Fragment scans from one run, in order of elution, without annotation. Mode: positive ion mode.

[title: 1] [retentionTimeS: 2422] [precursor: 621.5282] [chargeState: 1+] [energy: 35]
peak_mz	INTENSITY [%]
313.2961	100.00
429.2219	33.18
447.4756	30.54
536.1729	51.37
563.3274	41.02
574.8030	22.74
576.9609	25.34
597.6254	27.95
603.2632	79.35
611.9155	30.62
615.1676	20.19
END

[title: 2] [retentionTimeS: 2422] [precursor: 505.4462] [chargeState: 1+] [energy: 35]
peak_mz	INTENSITY [%]
219.0144	19.86
252.8802	13.11
295.7185	11.24
309.2468	9.34
313.0210	45.95
454.7527	12.18
460.5174	25.56
464.0712	14.12
470.5127	7.45
481.0464	27.44
485.3451	15.08
487.3919	100.00
488.2366	12.05
494.1194	9.32
END

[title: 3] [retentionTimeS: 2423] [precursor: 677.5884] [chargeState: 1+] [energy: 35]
peak_mz	INTENSITY [%]
253.0916	46.14
311.0105	36.11
479.5120	29.52
589.7372	36.06
597.2449	49.51
628.0980	89.40
642.7072	56.01
647.0020	100.00
654.2527	76.46
658.9782	29.93
END

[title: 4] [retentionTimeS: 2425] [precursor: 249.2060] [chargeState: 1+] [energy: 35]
peak_mz	INTENSITY [%]
100.9446	8.96
114.9351	30.30
116.9370	9.42
172.9410	100.00
174.9074	8.81
190.9980	2.99
193.1299	2.06
207.9837	5.73
231.1028	17.18
END

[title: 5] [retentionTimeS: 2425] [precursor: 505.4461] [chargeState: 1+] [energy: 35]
peak_mz	INTENSITY [%]
255.0912	100.00
305.2097	43.87
309.2668	60.06
313.1255	78.86
350.1322	43.87
370.3062	40.41
401.3147	53.61
428.3327	50.29
459.3520	40.89
464.9822	37.55
486.2366	34.35
487.1410	37.52
END

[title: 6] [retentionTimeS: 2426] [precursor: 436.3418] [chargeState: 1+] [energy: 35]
peak_mz	INTENSITY [%]
151.1258	7.88
167.0157	8.95
177.0050	12.01
195.2072	8.91
277.2131	17.05
283.0763	13.02
305.3140	17.00
306.8492	10.97
310.3719	11.96
362.7673	8.92
391.4706	30.81
392.1933	100.00
394.1526	9.95
396.0932	7.89
428.0718	12.13
428.7481	13.02
END

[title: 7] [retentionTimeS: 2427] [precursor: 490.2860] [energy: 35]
peak_mz	INTENSITY [%]
240.1156	3.22
403.0686	3.00
445.1616	6.23
472.6737	23.12
473.2965	100.00
474.0068	2.27
486.5263	3.66
END

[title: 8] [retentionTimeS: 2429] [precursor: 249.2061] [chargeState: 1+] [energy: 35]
peak_mz	INTENSITY [%]
100.9796	3.55
114.9146	40.01
116.8478	10.66
173.0352	100.00
174.9002	8.44
191.0979	3.12
193.1217	6.36
203.0585	2.09
207.9128	5.73
221.2339	5.77
231.0525	9.60
END

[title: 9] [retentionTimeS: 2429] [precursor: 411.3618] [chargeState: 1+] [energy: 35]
peak_mz	INTENSITY [%]
131.1241	6.03
142.0119	9.38
145.0680	8.41
163.1844	7.45
171.0397	5.09
175.0694	6.51
229.0129	14.40
241.2987	15.00
257.1147	5.56
267.3283	5.09
271.2298	20.03
275.3305	7.95
327.3148	7.46
370.1958	10.17
373.9197	5.57
375.1031	5.56
384.8521	6.03
393.4809	100.00
END

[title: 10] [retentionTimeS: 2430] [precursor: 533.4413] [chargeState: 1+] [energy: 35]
peak_mz	INTENSITY [%]
279.0299	25.73
283.6924	23.34
311.3156	49.51
374.0706	28.15
467.4092	100.00
487.6996	23.43
498.1367	23.21
510.1669	84.62
515.2335	68.31
520.3519	42.53
END

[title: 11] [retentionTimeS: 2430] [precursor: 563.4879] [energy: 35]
peak_mz	INTENSITY [%]
254.9814	61.33
307.3391	24.65
313.2160	100.00
369.2900	19.20
370.2695	15.66
371.3201	36.77
386.2541	19.26
450.1074	19.27
517.2426	22.84
520.3703	19.23
544.9597	24.61
546.2930	22.81
END

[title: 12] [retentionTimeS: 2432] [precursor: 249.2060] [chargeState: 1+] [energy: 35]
peak_mz	INTENSITY [%]
101.0409	2.67
114.9539	30.83
117.0063	7.09
132.9877	4.19
173.0299	100.00
174.9473	7.08
193.1413	4.16
203.1561	4.89
207.9989	3.61
221.1518	3.27
229.0475	2.46
231.1666	20.83
236.9561	2.63
END

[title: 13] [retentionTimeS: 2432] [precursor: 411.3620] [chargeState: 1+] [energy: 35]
peak_mz	INTENSITY [%]
149.0950	13.10
157.1349	15.50
174.9788	25.56
203.0030	10.69
211.1839	7.68
237.2934	8.88
275.3083	7.70
287.2196	7.12
299.0951	11.75
310.3239	16.04
329.2455	8.31
331.1912	7.71
367.1629	11.90
369.6991	33.67
379.2489	7.71
391.0320	14.20
393.3151	100.00
394.0707	33.54
END

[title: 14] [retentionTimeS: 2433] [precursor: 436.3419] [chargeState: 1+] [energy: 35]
peak_mz	INTENSITY [%]
147.0918	9.62
178.9748	7.65
239.1367	6.32
275.2324	7.65
292.2423	6.35
307.0512	11.54
323.1041	7.65
353.0974	8.31
392.2323	100.00
395.9922	8.31
413.4732	8.28
416.6779	7.68
418.1690	6.98
424.8042	13.65
END

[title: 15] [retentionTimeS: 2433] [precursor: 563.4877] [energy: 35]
peak_mz	INTENSITY [%]
255.1463	100.00
313.0717	56.25
325.1788	17.05
403.4737	23.62
517.3576	19.65
521.8126	14.56
535.1306	30.40
544.6415	11.88
545.5623	88.23
555.0317	18.40
END

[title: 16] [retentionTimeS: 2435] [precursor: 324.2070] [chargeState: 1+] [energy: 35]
peak_mz	INTENSITY [%]
212.1464	3.52
268.2179	100.00
END

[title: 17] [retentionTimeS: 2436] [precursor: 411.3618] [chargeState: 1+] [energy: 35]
peak_mz	INTENSITY [%]
141.1524	4.53
157.0500	23.36
161.1061	8.73
176.0859	14.27
199.0920	15.69
232.1732	6.43
243.2639	8.69
257.1947	4.99
269.2316	10.14
295.2226	5.46
310.3491	10.53
337.1374	5.92
343.1985	6.85
347.3346	7.81
390.4081	6.87
393.4426	100.00
394.4689	14.23
401.8628	11.47
END

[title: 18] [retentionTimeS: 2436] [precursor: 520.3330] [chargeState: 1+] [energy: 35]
peak_mz	INTENSITY [%]
309.2469	2.07
397.0386	2.07
477.3676	2.29
479.1586	3.27
501.3921	2.86
503.3314	100.00
END

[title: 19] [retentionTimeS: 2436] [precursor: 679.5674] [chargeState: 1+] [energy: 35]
peak_mz	INTENSITY [%]
299.3542	46.68
308.6763	35.96
310.1979	68.16
313.1851	62.89
323.7390	57.47
353.3608	95.21
550.7387	100.00
592.9811	54.25
604.2752	62.40
661.2645	79.10
662.6702	41.33
670.9435	89.36
END

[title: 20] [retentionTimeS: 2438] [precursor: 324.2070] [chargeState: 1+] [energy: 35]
peak_mz	INTENSITY [%]
212.1382	3.56
268.1378	100.00
END

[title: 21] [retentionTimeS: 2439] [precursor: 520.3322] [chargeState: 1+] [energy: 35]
peak_mz	INTENSITY [%]
177.0968	2.85
265.1635	2.10
457.2540	2.92
502.1771	3.34
503.3452	100.00
END

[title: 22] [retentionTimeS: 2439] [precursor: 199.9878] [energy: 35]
peak_mz	INTENSITY [%]
93.8939	2.18
97.9205	2.81
129.1233	2.86
158.8391	100.00
181.1959	2.64
182.0424	4.61
191.8159	2.60
END

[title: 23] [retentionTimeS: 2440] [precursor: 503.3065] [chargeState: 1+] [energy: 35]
peak_mz	INTENSITY [%]
177.0634	25.46
218.7708	10.14
221.0661	15.73
251.9524	7.56
265.0957	8.21
309.1909	100.00
376.7977	13.96
415.3376	20.91
423.2253	9.50
443.5434	12.72
457.3240	8.87
459.3924	38.04
462.0746	9.61
475.0371	8.20
479.7527	12.78
485.2870	21.74
490.2643	10.17
497.7914	8.78
END

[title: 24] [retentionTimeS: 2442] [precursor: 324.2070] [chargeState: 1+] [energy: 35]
peak_mz	INTENSITY [%]
212.0496	4.15
268.1517	100.00
END

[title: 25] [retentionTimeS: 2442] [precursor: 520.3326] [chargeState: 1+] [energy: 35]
peak_mz	INTENSITY [%]
309.2376	2.53
503.3576	100.00
END

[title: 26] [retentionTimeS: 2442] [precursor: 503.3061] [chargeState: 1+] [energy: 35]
peak_mz	INTENSITY [%]
176.8982	64.31
238.9228	17.77
264.7250	54.39
309.2671	100.00
311.2581	19.03
327.0344	34.67
368.8188	20.64
370.9431	49.37
401.1312	22.23
405.3856	14.03
415.0738	68.31
441.2538	61.67
445.4660	30.35
457.0515	18.92
458.1248	15.72
459.2552	87.65
485.3803	17.32
495.1941	30.44
END

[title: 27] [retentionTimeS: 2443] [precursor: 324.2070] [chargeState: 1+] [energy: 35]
peak_mz	INTENSITY [%]
211.9980	4.22
268.1155	100.00
269.1356	47.31
307.1813	2.22
END

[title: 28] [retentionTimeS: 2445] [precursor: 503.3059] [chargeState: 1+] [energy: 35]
peak_mz	INTENSITY [%]
170.8664	11.41
177.1265	23.73
251.1489	9.54
261.3171	7.59
265.3286	10.68
283.0918	15.47
309.3642	100.00
311.1736	5.65
361.1680	5.69
415.4040	17.76
417.3060	6.92
457.1174	8.24
459.3461	12.73
461.9610	17.72
485.5083	18.98
END

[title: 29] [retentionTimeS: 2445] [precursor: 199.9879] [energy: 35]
peak_mz	INTENSITY [%]
68.9037	2.45
84.0403	2.96
158.8833	100.00
182.0958	2.44
END

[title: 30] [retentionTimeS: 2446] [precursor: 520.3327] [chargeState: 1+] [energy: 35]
peak_mz	INTENSITY [%]
179.1343	2.24
283.2584	3.81
291.3354	2.44
470.5004	2.26
475.9794	2.08
478.4871	2.62
479.8050	2.96
503.3448	27.27
504.3971	100.00
512.5208	3.14
END

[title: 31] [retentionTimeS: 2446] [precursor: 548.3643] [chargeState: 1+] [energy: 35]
peak_mz	INTENSITY [%]
177.2091	7.23
221.1165	6.36
324.2759	2.93
352.9692	3.20
396.2307	3.52
415.2355	3.52
421.2718	2.93
503.3961	100.00
504.9675	4.57
505.6555	2.15
506.8181	2.38
530.4122	7.78
531.4103	3.24
533.2569	6.26
END

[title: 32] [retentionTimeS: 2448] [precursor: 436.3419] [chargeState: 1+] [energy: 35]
peak_mz	INTENSITY [%]
275.0171	2.68
319.1553	2.68
330.1555	2.71
391.0811	100.00
END

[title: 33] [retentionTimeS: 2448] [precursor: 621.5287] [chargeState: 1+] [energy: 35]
peak_mz	INTENSITY [%]
254.9405	19.86
313.1541	24.95
370.7075	14.73
410.4056	18.16
423.4598	46.85
447.0936	100.00
569.9421	11.37
576.9724	23.05
586.0568	24.93
603.6703	38.67
END

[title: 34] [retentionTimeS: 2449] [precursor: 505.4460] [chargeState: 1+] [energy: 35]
peak_mz	INTENSITY [%]
174.8467	35.13
254.8745	53.71
313.3886	100.00
407.4889	23.01
447.6877	25.37
460.2457	28.10
487.8668	50.29
488.5411	34.59
496.3531	41.99
END

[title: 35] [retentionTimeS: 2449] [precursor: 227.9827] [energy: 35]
peak_mz	INTENSITY [%]
169.0967	3.90
186.8784	100.00
209.1865	10.47
END

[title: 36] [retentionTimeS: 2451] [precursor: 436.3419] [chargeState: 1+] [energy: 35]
peak_mz	INTENSITY [%]
278.8856	3.36
391.0762	100.00
399.1509	2.21
400.1468	2.60
408.6913	2.18
419.3818	2.18
427.1604	3.16
428.1946	3.00
END

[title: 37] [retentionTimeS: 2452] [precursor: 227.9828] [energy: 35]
peak_mz	INTENSITY [%]
90.8630	2.23
169.0901	10.68
186.9509	100.00
209.1446	6.35
209.9277	2.85
END

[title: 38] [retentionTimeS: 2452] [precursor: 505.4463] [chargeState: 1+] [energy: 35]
peak_mz	INTENSITY [%]
255.2438	23.39
305.1503	13.84
309.3571	35.45
311.3729	18.66
313.1151	100.00
395.2313	13.84
443.1265	18.58
461.3080	58.15
481.7894	18.59
486.8478	56.69
496.1419	17.20
END

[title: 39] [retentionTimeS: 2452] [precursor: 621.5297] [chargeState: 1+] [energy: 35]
peak_mz	INTENSITY [%]
311.7335	26.93
417.3956	19.63
580.2578	17.26
584.3257	38.06
585.0875	15.66
585.9413	35.99
602.7469	15.65
603.4525	100.00
609.0723	34.01
END

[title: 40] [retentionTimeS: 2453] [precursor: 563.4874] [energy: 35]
peak_mz	INTENSITY [%]
255.0266	83.69
313.2816	100.00
371.3555	32.20
492.3777	32.10
494.1014	22.00
518.2966	48.36
528.0672	26.83
535.0164	26.07
543.7421	82.28
544.5974	50.68
545.5082	36.33
END

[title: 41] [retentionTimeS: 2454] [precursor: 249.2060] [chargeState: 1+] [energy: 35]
peak_mz	INTENSITY [%]
101.0077	3.66
114.9427	28.64
116.9635	9.33
173.0098	100.00
175.0616	7.31
191.1439	2.20
193.1451	4.07
203.1055	3.07
207.7995	3.80
231.0741	15.81
END

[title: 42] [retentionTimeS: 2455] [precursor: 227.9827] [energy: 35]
peak_mz	INTENSITY [%]
108.8753	2.66
169.0630	2.73
170.0734	2.36
186.8756	100.00
191.1861	3.01
209.2066	7.40
210.1652	4.93
END

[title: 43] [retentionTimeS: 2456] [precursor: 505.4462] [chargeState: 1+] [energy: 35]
peak_mz	INTENSITY [%]
255.1519	100.00
287.2153	20.23
311.3453	16.58
313.0547	99.90
369.0775	18.42
389.1367	18.36
447.2324	20.31
456.0880	31.67
464.5003	39.23
470.3759	65.43
480.8949	37.30
486.9916	89.36
489.1535	45.02
490.2919	27.76
496.0364	84.52
END

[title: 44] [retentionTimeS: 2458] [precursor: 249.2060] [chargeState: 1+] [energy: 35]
peak_mz	INTENSITY [%]
100.9203	7.26
114.9820	30.35
117.0453	10.18
173.0712	100.00
174.9984	11.43
193.1285	2.86
203.0459	3.29
231.0868	15.61
END

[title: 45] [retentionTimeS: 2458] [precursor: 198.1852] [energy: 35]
peak_mz	INTENSITY [%]
68.9190	35.62
71.9578	20.08
78.9032	12.08
80.9132	42.50
82.9814	100.00
92.8844	31.35
94.9242	32.89
97.0097	96.68
99.8869	18.10
106.9400	55.86
111.0413	27.78
113.9548	18.44
121.0619	34.33
124.9837	17.49
128.0482	21.29
135.1299	17.79
163.0387	13.27
180.0279	21.07
END

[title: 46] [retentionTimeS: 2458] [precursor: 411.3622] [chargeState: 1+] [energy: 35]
peak_mz	INTENSITY [%]
122.9969	7.42
140.9726	12.05
157.1773	9.74
169.1229	6.23
182.2072	6.23
191.1571	8.07
210.9624	11.94
214.8437	7.41
237.1706	16.58
253.0974	19.40
299.3557	10.89
350.2336	8.58
353.1562	17.30
370.0193	12.51
374.9244	8.61
383.6626	7.39
393.3763	100.00
402.2878	15.53
END

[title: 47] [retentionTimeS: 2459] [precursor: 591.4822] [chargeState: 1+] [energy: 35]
peak_mz	INTENSITY [%]
233.1784	5.31
306.7045	6.99
309.2941	100.00
341.1644	5.23
353.4204	4.35
384.3876	6.12
388.3510	5.68
512.3768	10.10
513.0914	6.12
521.7125	4.77
555.1711	5.23
555.8325	7.46
573.5519	15.43
574.5712	3.96
END

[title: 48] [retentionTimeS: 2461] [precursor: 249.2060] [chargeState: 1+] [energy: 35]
peak_mz	INTENSITY [%]
100.9063	3.30
114.9218	22.57
116.9460	13.78
123.0339	2.36
173.0381	100.00
175.0113	5.99
193.0019	5.44
203.0954	2.27
207.9692	2.87
231.0656	12.57
END

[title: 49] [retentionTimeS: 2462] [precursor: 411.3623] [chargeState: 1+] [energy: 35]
peak_mz	INTENSITY [%]
149.0725	41.46
151.1896	86.67
157.1106	57.62
159.1720	38.18
203.1860	34.91
233.2487	34.96
257.1309	76.76
291.2726	38.16
299.2871	38.09
306.8481	31.69
311.3193	76.51
327.6782	38.18
368.2615	44.73
375.2248	89.79
383.3435	28.61
387.9504	51.12
396.0786	57.62
402.7607	100.00
END

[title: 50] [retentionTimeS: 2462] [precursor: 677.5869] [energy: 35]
peak_mz	INTENSITY [%]
273.2305	44.97
307.7266	55.22
369.2614	41.48
379.3444	58.94
516.2809	37.89
617.6857	48.54
630.9874	30.86
649.2806	55.57
657.0065	59.38
659.6733	100.00
669.2910	48.41
END

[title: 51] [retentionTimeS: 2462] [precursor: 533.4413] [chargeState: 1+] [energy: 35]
peak_mz	INTENSITY [%]
212.9073	47.80
269.8330	47.71
270.7446	86.57
282.2055	85.74
293.3334	61.82
339.6938	42.31
340.7283	66.85
409.2207	46.75
429.4370	71.34
487.7607	61.72
505.3542	100.00
515.2524	95.36
END

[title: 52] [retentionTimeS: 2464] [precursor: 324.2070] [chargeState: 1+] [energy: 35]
peak_mz	INTENSITY [%]
212.1147	3.06
268.1253	100.00
END

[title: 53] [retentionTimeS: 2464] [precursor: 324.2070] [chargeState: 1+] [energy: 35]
peak_mz	INTENSITY [%]
212.1097	2.49
268.1457	100.00
269.1600	42.07
307.2245	2.44
END

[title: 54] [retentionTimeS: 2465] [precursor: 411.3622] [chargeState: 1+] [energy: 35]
peak_mz	INTENSITY [%]
121.0083	14.16
134.8516	9.69
157.2037	21.94
159.1452	15.52
161.1119	15.44
175.1776	11.03
182.1400	12.90
185.2340	12.96
243.0699	11.15
273.2896	16.88
295.2955	32.79
303.3475	18.98
348.1421	13.56
361.2788	14.18
370.0562	21.25
383.3521	24.43
393.4584	100.00
394.1416	10.89
END

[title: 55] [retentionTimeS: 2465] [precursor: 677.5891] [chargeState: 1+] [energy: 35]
peak_mz	INTENSITY [%]
319.8496	100.00
503.2095	63.33
579.5788	40.97
591.4773	91.16
619.2250	63.57
623.1595	54.25
636.1869	81.98
641.5336	44.97
660.1501	90.77
668.3351	45.41
END

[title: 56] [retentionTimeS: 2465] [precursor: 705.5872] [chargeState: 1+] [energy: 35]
peak_mz	INTENSITY [%]
319.8044	100.00
669.1430	32.42
677.6931	39.82
688.2178	76.95
END

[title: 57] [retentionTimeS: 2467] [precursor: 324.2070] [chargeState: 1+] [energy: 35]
peak_mz	INTENSITY [%]
212.1321	2.69
268.1362	100.00
END

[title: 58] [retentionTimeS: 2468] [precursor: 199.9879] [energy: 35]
peak_mz	INTENSITY [%]
68.9627	3.33
158.9042	100.00
172.0441	2.76
182.0766	3.60
END

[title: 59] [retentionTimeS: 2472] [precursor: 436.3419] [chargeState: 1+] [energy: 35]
peak_mz	INTENSITY [%]
148.9448	3.62
170.9273	6.57
261.8564	7.74
283.2978	3.61
313.0369	3.20
321.3619	4.85
325.1638	5.68
356.1056	5.27
387.3426	5.27
391.1611	45.63
392.1790	100.00
396.0919	13.78
402.2695	6.10
409.0317	9.33
419.3915	26.78
430.9829	6.52
END

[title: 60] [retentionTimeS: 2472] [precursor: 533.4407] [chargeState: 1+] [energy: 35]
peak_mz	INTENSITY [%]
339.3093	56.30
341.1902	46.80
356.9916	70.70
399.0895	56.20
517.1660	100.00
END

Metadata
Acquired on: LTQ-FT (Thermo Fisher Scientific)
Sample: a blank or control run
Project: LC-MS analysis of parsley
